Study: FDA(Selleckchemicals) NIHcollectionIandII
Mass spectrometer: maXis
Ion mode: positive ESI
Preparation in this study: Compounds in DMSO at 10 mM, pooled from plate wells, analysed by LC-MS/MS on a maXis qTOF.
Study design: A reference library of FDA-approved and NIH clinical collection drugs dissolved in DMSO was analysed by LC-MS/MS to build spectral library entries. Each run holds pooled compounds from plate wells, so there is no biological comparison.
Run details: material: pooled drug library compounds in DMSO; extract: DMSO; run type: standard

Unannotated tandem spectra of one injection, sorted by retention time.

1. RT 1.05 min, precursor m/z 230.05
78.70 Th / 10
116.00 Th / 21
118.00 Th / 11
140.28 Th / 7
143.01 Th / 22
151.94 Th / 9
171.01 Th / 47
175.82 Th / 9
187.99 Th / 7
189.02 Th / 13
190.60 Th / 8
191.97 Th / 8
196.62 Th / 7
230.05 Th / 100

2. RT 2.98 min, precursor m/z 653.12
224.08 Th / 5
316.07 Th / 9
335.40 Th / 5
338.06 Th / 100
339.06 Th / 26
340.05 Th / 13
356.07 Th / 22
357.08 Th / 6
358.07 Th / 5
369.88 Th / 4
437.56 Th / 4
587.61 Th / 4
622.10 Th / 5
653.12 Th / 7

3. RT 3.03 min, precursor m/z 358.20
53.09 Th / 6
57.64 Th / 6
91.78 Th / 6
113.40 Th / 6
139.01 Th / 7
151.07 Th / 12
156.41 Th / 7
167.10 Th / 6
179.11 Th / 6
189.09 Th / 12
206.12 Th / 60
281.11 Th / 10
327.16 Th / 11
358.20 Th / 100

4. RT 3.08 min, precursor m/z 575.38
144.08 Th / 22
189.09 Th / 25
333.70 Th / 24
365.25 Th / 31
458.29 Th / 21
464.76 Th / 21
465.31 Th / 21
487.31 Th / 21
556.37 Th / 35
557.39 Th / 39
572.29 Th / 27
572.32 Th / 33
573.32 Th / 29
575.38 Th / 100

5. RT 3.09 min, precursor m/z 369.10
91.06 Th / 6
158.96 Th / 5
194.20 Th / 6
220.02 Th / 9
240.73 Th / 5
268.60 Th / 8
289.55 Th / 5
295.63 Th / 6
330.01 Th / 5
330.70 Th / 6
330.95 Th / 5
366.21 Th / 5
367.25 Th / 6
369.10 Th / 100

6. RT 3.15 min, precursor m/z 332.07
106.95 Th / 6
117.35 Th / 6
146.04 Th / 7
149.07 Th / 7
159.04 Th / 14
160.05 Th / 6
167.00 Th / 8
182.55 Th / 8
190.74 Th / 7
300.04 Th / 76
301.05 Th / 21
302.04 Th / 7
331.79 Th / 8
332.07 Th / 100

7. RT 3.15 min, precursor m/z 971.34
117.53 Th / 6
160.69 Th / 5
195.03 Th / 5
272.61 Th / 5
391.61 Th / 6
397.50 Th / 5
414.17 Th / 5
425.20 Th / 5
429.18 Th / 100
430.18 Th / 40
431.17 Th / 8
565.17 Th / 12
691.93 Th / 5
746.82 Th / 5

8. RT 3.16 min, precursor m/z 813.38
51.90 Th / 4
134.04 Th / 4
145.90 Th / 4
162.43 Th / 4
222.09 Th / 12
224.13 Th / 6
283.14 Th / 23
351.87 Th / 4
359.92 Th / 5
366.08 Th / 4
407.20 Th / 100
408.20 Th / 37
409.20 Th / 13
429.18 Th / 4

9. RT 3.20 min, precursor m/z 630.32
93.44 Th / 3
204.10 Th / 4
234.98 Th / 4
269.66 Th / 3
282.07 Th / 49
283.07 Th / 14
314.09 Th / 100
314.42 Th / 4
315.10 Th / 39
315.19 Th / 4
316.10 Th / 14
321.16 Th / 4
595.35 Th / 4
630.32 Th / 5

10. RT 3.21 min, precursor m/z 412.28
49.64 Th / 6
113.81 Th / 6
196.07 Th / 7
223.11 Th / 28
224.11 Th / 8
225.14 Th / 7
282.07 Th / 47
283.07 Th / 12
300.19 Th / 9
314.09 Th / 46
315.10 Th / 22
336.07 Th / 8
370.24 Th / 9
412.28 Th / 100

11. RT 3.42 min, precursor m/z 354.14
57.93 Th / 6
99.35 Th / 5
185.02 Th / 6
191.03 Th / 7
203.13 Th / 6
224.91 Th / 6
250.50 Th / 7
252.08 Th / 9
280.07 Th / 23
281.08 Th / 8
322.12 Th / 20
323.13 Th / 10
351.20 Th / 6
354.14 Th / 100

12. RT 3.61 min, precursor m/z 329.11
208.08 Th / 6
236.07 Th / 8
252.06 Th / 10
253.10 Th / 22
254.10 Th / 10
267.09 Th / 5
268.10 Th / 40
269.10 Th / 9
270.10 Th / 19
271.10 Th / 6
284.09 Th / 100
285.09 Th / 21
314.09 Th / 6
329.11 Th / 80

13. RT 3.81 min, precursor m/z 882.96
295.01 Th / 31
297.00 Th / 29
313.01 Th / 32
347.93 Th / 82
349.93 Th / 54
351.93 Th / 19
472.94 Th / 81
473.94 Th / 27
474.94 Th / 100
476.94 Th / 39
490.95 Th / 88
492.95 Th / 56
494.94 Th / 19
882.96 Th / 74

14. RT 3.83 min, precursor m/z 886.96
313.02 Th / 27
347.93 Th / 86
349.93 Th / 60
351.92 Th / 52
472.94 Th / 47
473.94 Th / 25
474.94 Th / 94
476.94 Th / 61
490.96 Th / 57
492.95 Th / 59
494.95 Th / 35
883.98 Th / 29
884.96 Th / 67
886.96 Th / 100

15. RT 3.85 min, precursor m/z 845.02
59.19 Th / 9
322.96 Th / 9
426.88 Th / 8
430.92 Th / 8
433.00 Th / 64
434.01 Th / 21
435.00 Th / 100
436.01 Th / 23
436.43 Th / 9
437.00 Th / 19
439.00 Th / 10
456.76 Th / 8
475.22 Th / 8
536.83 Th / 7

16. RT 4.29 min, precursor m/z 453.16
159.99 Th / 5
165.05 Th / 4
188.67 Th / 4
234.10 Th / 4
310.18 Th / 5
322.71 Th / 4
357.37 Th / 5
374.28 Th / 3
412.94 Th / 4
413.03 Th / 4
432.40 Th / 4
453.17 Th / 100

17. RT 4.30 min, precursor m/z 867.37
255.05 Th / 2
352.54 Th / 2
375.08 Th / 2
452.07 Th / 2
453.17 Th / 100
454.17 Th / 23
455.17 Th / 16
456.17 Th / 4
685.08 Th / 3

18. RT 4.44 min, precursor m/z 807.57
181.05 Th / 5
189.16 Th / 5
268.54 Th / 5
335.13 Th / 5
374.90 Th / 7
415.28 Th / 100
416.28 Th / 29
417.29 Th / 10
433.29 Th / 17
434.29 Th / 4
449.26 Th / 4
581.21 Th / 5
787.51 Th / 5
807.57 Th / 8

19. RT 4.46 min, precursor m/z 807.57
158.77 Th / 3
253.45 Th / 2
357.28 Th / 3
413.26 Th / 3
415.28 Th / 100
415.35 Th / 3
416.28 Th / 29
417.29 Th / 8
433.29 Th / 23
434.29 Th / 3
611.43 Th / 5
611.93 Th / 3
612.44 Th / 3
807.57 Th / 7

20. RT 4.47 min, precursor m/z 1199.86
319.14 Th / 5
402.02 Th / 5
407.93 Th / 5
411.49 Th / 4
415.28 Th / 100
415.86 Th / 5
416.29 Th / 27
417.28 Th / 7
433.29 Th / 14
434.29 Th / 7
804.59 Th / 4
807.57 Th / 41
808.57 Th / 21
809.58 Th / 7

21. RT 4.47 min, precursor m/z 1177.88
81.24 Th / 7
169.13 Th / 6
221.15 Th / 9
237.18 Th / 7
339.26 Th / 9
357.28 Th / 100
358.28 Th / 27
375.29 Th / 19
376.29 Th / 7
377.28 Th / 9
785.59 Th / 23
786.59 Th / 26
787.59 Th / 11
788.61 Th / 7

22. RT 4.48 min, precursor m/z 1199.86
76.82 Th / 5
249.89 Th / 6
272.49 Th / 6
357.28 Th / 7
415.28 Th / 100
416.28 Th / 43
416.78 Th / 5
417.29 Th / 7
433.29 Th / 13
434.29 Th / 8
807.57 Th / 53
808.57 Th / 24
809.57 Th / 15
1199.85 Th / 6

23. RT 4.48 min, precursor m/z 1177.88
114.21 Th / 6
167.03 Th / 6
207.13 Th / 6
247.17 Th / 7
321.25 Th / 11
357.28 Th / 100
358.28 Th / 23
359.29 Th / 10
375.28 Th / 15
393.29 Th / 7
785.59 Th / 55
786.60 Th / 45
786.76 Th / 6
787.60 Th / 9

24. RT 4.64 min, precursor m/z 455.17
126.03 Th / 8
165.05 Th / 8
218.00 Th / 7
265.06 Th / 6
338.10 Th / 6
359.25 Th / 6
360.32 Th / 6
380.73 Th / 7
393.33 Th / 6
398.07 Th / 6
399.11 Th / 100
400.11 Th / 20
401.12 Th / 14
455.18 Th / 26

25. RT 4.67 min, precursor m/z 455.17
158.97 Th / 5
220.21 Th / 5
222.62 Th / 5
230.43 Th / 6
266.07 Th / 7
294.23 Th / 5
342.12 Th / 6
364.30 Th / 5
399.11 Th / 100
400.11 Th / 35
400.54 Th / 7
401.13 Th / 9
452.24 Th / 5
455.17 Th / 25

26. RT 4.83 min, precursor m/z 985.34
196.01 Th / 5
209.16 Th / 5
225.27 Th / 5
384.71 Th / 4
454.17 Th / 5
476.15 Th / 7
501.84 Th / 5
504.17 Th / 100
505.17 Th / 27
506.04 Th / 5
506.17 Th / 14
529.18 Th / 7
742.26 Th / 5
803.94 Th / 6

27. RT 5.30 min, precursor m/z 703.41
87.72 Th / 8
104.76 Th / 6
134.61 Th / 7
166.08 Th / 37
177.10 Th / 6
184.09 Th / 7
191.12 Th / 23
236.11 Th / 7
238.11 Th / 7
250.11 Th / 7
363.20 Th / 100
364.20 Th / 28
365.19 Th / 6
417.75 Th / 7

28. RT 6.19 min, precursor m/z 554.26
117.09 Th / 3
222.10 Th / 5
246.12 Th / 3
386.17 Th / 3
408.23 Th / 3
429.18 Th / 21
430.19 Th / 4
430.21 Th / 4
431.21 Th / 5
475.26 Th / 4
482.69 Th / 3
523.86 Th / 3
554.26 Th / 100
554.36 Th / 3

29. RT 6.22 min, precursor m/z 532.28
67.43 Th / 8
127.08 Th / 9
168.08 Th / 8
184.07 Th / 16
222.09 Th / 17
224.13 Th / 13
261.09 Th / 9
283.14 Th / 17
284.15 Th / 13
407.13 Th / 8
407.20 Th / 100
408.20 Th / 48
409.21 Th / 23
532.28 Th / 26

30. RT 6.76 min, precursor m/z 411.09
87.22 Th / 6
135.11 Th / 7
158.96 Th / 6
165.05 Th / 22
193.05 Th / 7
231.22 Th / 6
235.43 Th / 6
301.14 Th / 13
312.24 Th / 7
322.68 Th / 8
349.91 Th / 6
372.17 Th / 7
385.15 Th / 6
411.09 Th / 100

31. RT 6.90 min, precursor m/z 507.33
98.04 Th / 9
158.97 Th / 10
180.06 Th / 8
203.33 Th / 9
216.94 Th / 10
228.13 Th / 8
266.72 Th / 9
381.18 Th / 8
424.90 Th / 10
448.00 Th / 8
457.00 Th / 8
479.05 Th / 11
507.23 Th / 9
507.33 Th / 100

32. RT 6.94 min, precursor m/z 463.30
135.05 Th / 8
165.05 Th / 8
165.08 Th / 8
174.06 Th / 8
178.99 Th / 9
224.13 Th / 12
235.12 Th / 8
307.17 Th / 15
342.16 Th / 9
363.05 Th / 8
370.20 Th / 13
436.80 Th / 8
438.21 Th / 9
463.30 Th / 100

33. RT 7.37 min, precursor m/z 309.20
47.69 Th / 6
88.24 Th / 6
92.29 Th / 6
136.71 Th / 7
155.99 Th / 6
195.73 Th / 8
200.12 Th / 6
216.89 Th / 6
237.21 Th / 7
258.43 Th / 7
276.39 Th / 7
282.05 Th / 6
309.13 Th / 14
309.20 Th / 100

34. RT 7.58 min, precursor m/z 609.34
135.01 Th / 5
244.06 Th / 5
276.66 Th / 4
300.01 Th / 4
306.04 Th / 4
410.23 Th / 4
415.94 Th / 4
492.50 Th / 4
498.84 Th / 4
522.26 Th / 4
562.24 Th / 4
595.42 Th / 4
609.34 Th / 100
609.46 Th / 4

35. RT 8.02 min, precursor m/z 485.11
120.05 Th / 4
228.12 Th / 4
286.15 Th / 5
323.78 Th / 5
355.20 Th / 5
371.51 Th / 4
372.16 Th / 5
471.19 Th / 7
482.30 Th / 6
482.80 Th / 5
483.30 Th / 4
485.00 Th / 5
485.11 Th / 100
485.26 Th / 7

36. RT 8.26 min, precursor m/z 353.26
75.21 Th / 9
77.83 Th / 9
193.16 Th / 10
195.33 Th / 10
243.94 Th / 11
245.03 Th / 10
271.16 Th / 12
293.17 Th / 9
293.87 Th / 9
297.81 Th / 11
306.90 Th / 10
311.49 Th / 10
331.30 Th / 20
353.27 Th / 100

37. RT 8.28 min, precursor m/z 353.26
45.12 Th / 6
90.54 Th / 7
92.32 Th / 5
148.09 Th / 6
176.37 Th / 5
195.18 Th / 5
203.08 Th / 5
267.15 Th / 6
276.89 Th / 6
331.29 Th / 14
333.56 Th / 6
336.25 Th / 5
351.22 Th / 6
353.26 Th / 100

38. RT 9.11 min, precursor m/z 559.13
135.00 Th / 5
251.19 Th / 6
285.93 Th / 5
288.01 Th / 6
301.21 Th / 8
342.45 Th / 5
351.28 Th / 5
384.35 Th / 6
474.40 Th / 5
477.10 Th / 5
478.01 Th / 5
525.33 Th / 5
559.13 Th / 100
559.38 Th / 10

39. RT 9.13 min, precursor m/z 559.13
137.62 Th / 7
216.91 Th / 7
220.93 Th / 7
271.27 Th / 7
288.92 Th / 9
301.21 Th / 8
372.10 Th / 7
406.22 Th / 10
464.79 Th / 7
525.33 Th / 8
552.41 Th / 7
555.83 Th / 7
559.13 Th / 100
559.39 Th / 7

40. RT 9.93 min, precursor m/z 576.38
158.96 Th / 6
189.11 Th / 7
263.95 Th / 5
350.17 Th / 5
372.17 Th / 5
439.26 Th / 6
471.01 Th / 5
488.13 Th / 5
505.48 Th / 5
511.80 Th / 5
540.33 Th / 7
573.93 Th / 7
576.31 Th / 6
576.38 Th / 100

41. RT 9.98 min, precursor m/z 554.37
77.51 Th / 6
144.58 Th / 8
147.91 Th / 6
189.11 Th / 6
217.10 Th / 6
276.65 Th / 7
331.18 Th / 5
376.28 Th / 6
430.92 Th / 5
472.91 Th / 5
486.23 Th / 5
543.05 Th / 6
543.40 Th / 6
554.37 Th / 100

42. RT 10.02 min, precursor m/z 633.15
158.96 Th / 8
226.95 Th / 25
229.04 Th / 7
294.94 Th / 16
362.93 Th / 18
430.92 Th / 10
431.91 Th / 7
498.89 Th / 13
500.83 Th / 6
509.53 Th / 6
540.33 Th / 5
632.84 Th / 6
633.15 Th / 100
633.42 Th / 9

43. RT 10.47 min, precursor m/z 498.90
145.32 Th / 9
158.96 Th / 29
166.09 Th / 9
184.89 Th / 8
226.95 Th / 100
294.94 Th / 20
362.94 Th / 20
427.60 Th / 9
434.24 Th / 11
458.13 Th / 8
496.33 Th / 9
496.52 Th / 9
496.82 Th / 11
497.34 Th / 16

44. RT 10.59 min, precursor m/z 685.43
79.77 Th / 5
128.95 Th / 8
329.24 Th / 5
336.91 Th / 6
343.12 Th / 5
352.48 Th / 6
404.93 Th / 6
493.82 Th / 7
560.60 Th / 6
639.97 Th / 6
670.55 Th / 6
675.95 Th / 6
685.27 Th / 6
685.44 Th / 100

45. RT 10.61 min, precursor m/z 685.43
158.97 Th / 5
174.94 Th / 5
177.11 Th / 5
185.13 Th / 6
200.95 Th / 5
226.95 Th / 8
270.97 Th / 5
362.92 Th / 5
417.93 Th / 5
553.06 Th / 5
681.57 Th / 8
682.47 Th / 5
683.55 Th / 5
685.44 Th / 100

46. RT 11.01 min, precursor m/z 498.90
94.34 Th / 6
119.65 Th / 6
158.96 Th / 25
187.05 Th / 5
226.95 Th / 100
227.96 Th / 8
294.94 Th / 14
298.96 Th / 5
362.92 Th / 17
430.91 Th / 11
467.29 Th / 6
496.58 Th / 8
496.82 Th / 6
497.31 Th / 8

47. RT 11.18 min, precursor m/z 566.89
115.77 Th / 12
158.96 Th / 46
159.97 Th / 8
226.95 Th / 100
294.94 Th / 13
308.88 Th / 8
362.93 Th / 33
420.87 Th / 8
430.91 Th / 19
431.93 Th / 9
432.92 Th / 10
455.32 Th / 8
526.31 Th / 9
566.61 Th / 8

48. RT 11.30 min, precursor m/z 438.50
146.02 Th / 8
149.87 Th / 13
171.50 Th / 8
242.28 Th / 8
297.23 Th / 8
329.24 Th / 11
352.90 Th / 9
360.72 Th / 9
371.01 Th / 7
372.18 Th / 8
438.23 Th / 8
438.34 Th / 8
438.51 Th / 100
438.79 Th / 8

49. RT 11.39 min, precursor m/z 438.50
135.05 Th / 4
163.00 Th / 5
226.06 Th / 6
243.28 Th / 8
243.94 Th / 4
303.26 Th / 4
310.64 Th / 5
334.11 Th / 5
337.28 Th / 5
359.09 Th / 5
371.16 Th / 9
372.17 Th / 6
400.76 Th / 5
438.50 Th / 100

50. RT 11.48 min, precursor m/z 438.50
137.10 Th / 6
158.96 Th / 6
159.81 Th / 5
195.13 Th / 7
197.80 Th / 6
228.37 Th / 5
263.12 Th / 6
284.61 Th / 6
302.15 Th / 5
371.16 Th / 13
376.15 Th / 6
438.27 Th / 6
438.35 Th / 6
438.50 Th / 100

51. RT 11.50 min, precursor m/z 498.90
51.29 Th / 6
93.71 Th / 6
158.96 Th / 21
226.95 Th / 100
294.16 Th / 5
294.94 Th / 23
362.92 Th / 13
363.92 Th / 6
385.23 Th / 4
430.91 Th / 10
457.13 Th / 5
495.57 Th / 9
496.32 Th / 8
496.38 Th / 5

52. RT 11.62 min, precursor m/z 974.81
187.68 Th / 13
226.95 Th / 100
227.95 Th / 12
294.94 Th / 17
362.93 Th / 36
430.91 Th / 19
431.94 Th / 11
497.64 Th / 12
498.91 Th / 12
566.88 Th / 19
634.86 Th / 16
702.87 Th / 25
770.85 Th / 19
838.85 Th / 18

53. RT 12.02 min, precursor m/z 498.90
103.52 Th / 4
158.96 Th / 20
226.95 Th / 100
227.96 Th / 7
239.12 Th / 4
294.94 Th / 19
296.94 Th / 6
299.13 Th / 4
362.92 Th / 19
430.19 Th / 4
430.91 Th / 5
495.56 Th / 7
496.33 Th / 6
497.37 Th / 5

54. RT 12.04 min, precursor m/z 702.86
67.37 Th / 10
108.57 Th / 10
158.96 Th / 58
226.95 Th / 100
294.94 Th / 26
295.94 Th / 12
362.92 Th / 37
364.56 Th / 10
430.91 Th / 76
431.91 Th / 25
498.90 Th / 32
566.88 Th / 16
699.67 Th / 11
702.84 Th / 10

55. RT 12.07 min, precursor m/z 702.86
77.78 Th / 8
126.35 Th / 9
158.96 Th / 37
226.95 Th / 95
228.95 Th / 14
294.94 Th / 15
362.92 Th / 58
430.91 Th / 100
498.90 Th / 46
499.91 Th / 11
566.89 Th / 25
567.89 Th / 11
700.68 Th / 9
702.86 Th / 12

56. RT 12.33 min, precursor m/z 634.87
101.79 Th / 7
127.82 Th / 7
158.96 Th / 20
224.01 Th / 7
226.95 Th / 100
227.95 Th / 12
283.29 Th / 8
294.94 Th / 21
325.85 Th / 7
362.93 Th / 45
363.93 Th / 10
430.91 Th / 43
498.91 Th / 23
566.89 Th / 7

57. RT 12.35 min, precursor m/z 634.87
54.16 Th / 12
99.61 Th / 8
158.96 Th / 39
203.54 Th / 8
226.95 Th / 100
283.27 Th / 8
294.94 Th / 19
362.92 Th / 70
363.93 Th / 16
364.93 Th / 9
430.92 Th / 43
498.89 Th / 10
632.04 Th / 9
632.44 Th / 8

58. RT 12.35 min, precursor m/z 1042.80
158.96 Th / 13
226.95 Th / 100
227.96 Th / 10
294.94 Th / 16
343.24 Th / 9
362.93 Th / 21
430.92 Th / 22
447.89 Th / 9
566.88 Th / 11
702.88 Th / 10
770.85 Th / 17
838.84 Th / 11
839.84 Th / 10
906.83 Th / 16

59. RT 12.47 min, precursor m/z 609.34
135.00 Th / 10
153.05 Th / 9
158.96 Th / 9
226.77 Th / 9
226.95 Th / 10
270.98 Th / 17
336.86 Th / 10
336.91 Th / 12
352.90 Th / 10
362.93 Th / 14
430.92 Th / 12
510.34 Th / 9
583.87 Th / 9
609.34 Th / 100
